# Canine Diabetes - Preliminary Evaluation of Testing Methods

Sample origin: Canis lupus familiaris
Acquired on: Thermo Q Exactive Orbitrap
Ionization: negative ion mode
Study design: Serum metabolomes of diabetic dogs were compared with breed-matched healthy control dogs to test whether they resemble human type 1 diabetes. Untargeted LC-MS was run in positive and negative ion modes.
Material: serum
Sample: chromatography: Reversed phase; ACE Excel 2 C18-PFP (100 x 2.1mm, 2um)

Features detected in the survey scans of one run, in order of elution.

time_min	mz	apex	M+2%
8.27	172.8301	1.1e5	-
8.27	172.8678	1.1e5	-
8.27	93.0075	1.0e5	-
8.27	385.1403	9.5e4	-
8.27	328.0408	8.9e4	-
8.28	84.0086	8.8e4	-
8.28	126.8810	1.0e5	-
8.28	371.1346	9.4e4	-
8.28	296.9798	8.5e4	-
8.29	367.0078	1.3e5	-
8.29	250.0720	6.4e5	-
8.30	203.0828	1.1e5	-
8.31	332.1250	9.0e4	-
8.32	263.0230	2.9e5	-
8.32	171.0664	1.0e5	-
8.32	211.0249	8.7e4	-
8.32	190.0510	9.8e4	-
8.32	185.0279	9.5e4	-
8.33	288.0989	2.6e5	-
8.34	247.1186	1.7e5	-
8.34	164.9272	6.1e5	33
8.34	325.0897	1.3e5	8
8.34	327.0658	1.2e5	-
8.34	202.1085	1.0e5	-
8.35	242.0129	2.4e5	5
8.35	165.0552	9.5e4	-
8.36	203.0019	2.0e5	-
8.36	213.9638	2.0e5	10
8.36	304.9138	1.4e5	-
8.38	308.1172	2.1e5	-
8.38	137.0244	1.9e5	-
8.39	530.2791	1.3e5	10
8.39	327.0655	1.1e5	-
8.40	129.9758	1.0e5	-
8.40	119.9470	9.8e4	-
8.41	236.0927	1.1e5	-
8.42	92.0250	1.3e5	-
8.42	254.0128	1.2e5	-
8.43	202.1086	2.0e5	-
8.43	207.0774	1.5e5	-
8.43	75.0261	1.2e5	-
8.43	217.1080	1.2e5	-
8.43	164.0718	1.1e5	-
8.44	302.1146	2.2e5	-
8.44	312.0183	1.1e5	-
8.44	187.0071	1.8e5	7
8.45	258.0382	2.2e5	-
8.45	146.0611	1.1e5	-
8.45	75.0266	6.7e5	5
8.45	262.0284	3.9e5	35
8.45	240.0467	1.9e5	-
8.45	220.0648	1.7e5	-
8.45	402.0153	1.3e5	-
8.45	289.0481	8.2e4	-
8.46	334.0278	4.7e5	4
8.46	409.1471	3.1e5	10
8.46	84.0449	3.1e5	-
8.46	340.0446	2.7e5	3
8.46	431.1290	2.3e5	9
8.46	329.9425	8.7e4	-
8.46	353.0602	2.6e5	-
8.48	92.0066	2.3e5	-
8.48	398.0225	1.4e5	-
8.48	326.0233	1.4e5	36
8.49	336.0523	6.3e5	4
8.49	252.0331	1.4e5	-
8.49	404.0393	1.1e5	-
8.50	233.0432	3.2e5	-
8.50	203.0829	1.5e5	-
8.50	172.0980	1.3e5	-
8.50	201.0882	9.4e4	-
8.51	158.8467	1.3e5	-
8.51	115.0035	6.1e5	-
8.51	164.8361	5.9e5	11
8.51	316.0348	5.2e5	-
8.51	487.1546	4.5e5	5
8.51	114.0195	4.1e5	-
8.51	257.9341	1.5e5	-
8.51	71.0131	9.7e4	-
8.51	344.0591	8.3e4	-
8.52	322.0517	3.5e5	-
8.52	384.0226	1.8e5	-
8.52	157.0870	1.7e5	-
8.52	224.0928	1.5e5	-
8.52	292.0377	1.3e5	-
8.52	362.0406	1.2e5	-
8.52	293.0327	9.9e4	-
8.52	290.0411	3.7e5	-
8.52	245.0126	1.1e5	-
8.52	170.8334	9.7e4	-
8.53	170.8709	2.5e5	-
8.53	172.8679	1.3e5	-
8.53	126.8811	1.1e5	-
8.53	309.1012	5.1e5	4
8.53	243.0329	3.4e5	5
8.53	203.0019	1.4e5	-
8.54	300.0981	3.2e5	-
8.54	361.2232	1.4e5	-
8.55	279.9896	1.5e5	-
8.55	530.2790	8.8e4	-
